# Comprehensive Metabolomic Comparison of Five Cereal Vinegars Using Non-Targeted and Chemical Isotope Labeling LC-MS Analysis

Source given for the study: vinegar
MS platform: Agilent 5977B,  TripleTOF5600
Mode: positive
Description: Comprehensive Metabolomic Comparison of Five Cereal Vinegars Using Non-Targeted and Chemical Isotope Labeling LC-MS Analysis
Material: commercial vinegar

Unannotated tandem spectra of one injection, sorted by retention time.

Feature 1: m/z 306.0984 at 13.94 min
128.0578 87
146.0621 93
196.0803 129
200.0680 98
214.0863 169
231.0869 152
242.0804 999
260.0894 385
288.0797 105
288.1194 78

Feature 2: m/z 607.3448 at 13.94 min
235.1066 379
242.1434 577
309.1774 760
309.1921 470
353.2229 309
396.2694 328
397.2533 328
589.2066 599
589.3010 999
607.3373 558

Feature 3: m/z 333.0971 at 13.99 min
128.0657 244
137.0586 390
139.0545 452
140.0682 340
199.0778 355
201.0515 271
212.0455 296
227.0730 433
259.0950 999
287.0898 406

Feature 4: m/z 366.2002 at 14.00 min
112.0768 266
152.1065 376
154.1263 356
191.9725 447
251.1307 626
253.1171 999
262.1254 232
274.0690 238
322.1290 258
348.2091 268

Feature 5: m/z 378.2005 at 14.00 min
70.0682 53
120.0795 149
144.1013 326
166.0875 157
207.1143 238
246.0740 61
258.0866 47
265.1024 119
265.1171 294
378.1965 999

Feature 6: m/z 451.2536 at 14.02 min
70.0665 160
86.0970 182
144.1025 676
199.1857 211
208.0949 318
225.1180 190
292.1661 160
338.1715 190
338.2142 138
451.2476 999

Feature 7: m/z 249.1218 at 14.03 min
53.0407 143
81.0334 461
91.0557 140
100.0425 184
122.0985 190
154.0900 289
169.0819 191
177.0498 261
193.0848 136
221.1318 999

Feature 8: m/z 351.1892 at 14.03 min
86.0992 29
120.0804 42
139.0361 45
220.0942 67
238.1045 824
253.0983 45
261.0777 31
305.1891 42
307.1378 42
351.1855 999

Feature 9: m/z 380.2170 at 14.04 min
72.0846 247
138.0922 769
140.1072 999
166.0887 147
237.1649 252
262.1277 164
267.1309 497
281.1431 425
362.2258 241
380.2172 889

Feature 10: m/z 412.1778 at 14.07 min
120.0826 358
154.0858 999
188.1274 373
219.1481 296
244.0912 387
247.1519 300
253.1564 989
313.1623 212
394.1591 381
394.1772 539

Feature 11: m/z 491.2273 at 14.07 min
70.0675 134
86.0980 84
235.1445 82
263.0691 181
265.0668 999
282.0685 72
346.1987 119
380.1975 187
399.1296 96
447.2328 214

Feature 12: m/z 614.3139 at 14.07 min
223.1268 93
267.1531 190
295.1458 213
358.0732 88
410.1989 94
414.1916 126
481.2418 102
596.2761 151
597.2432 114
614.3049 999
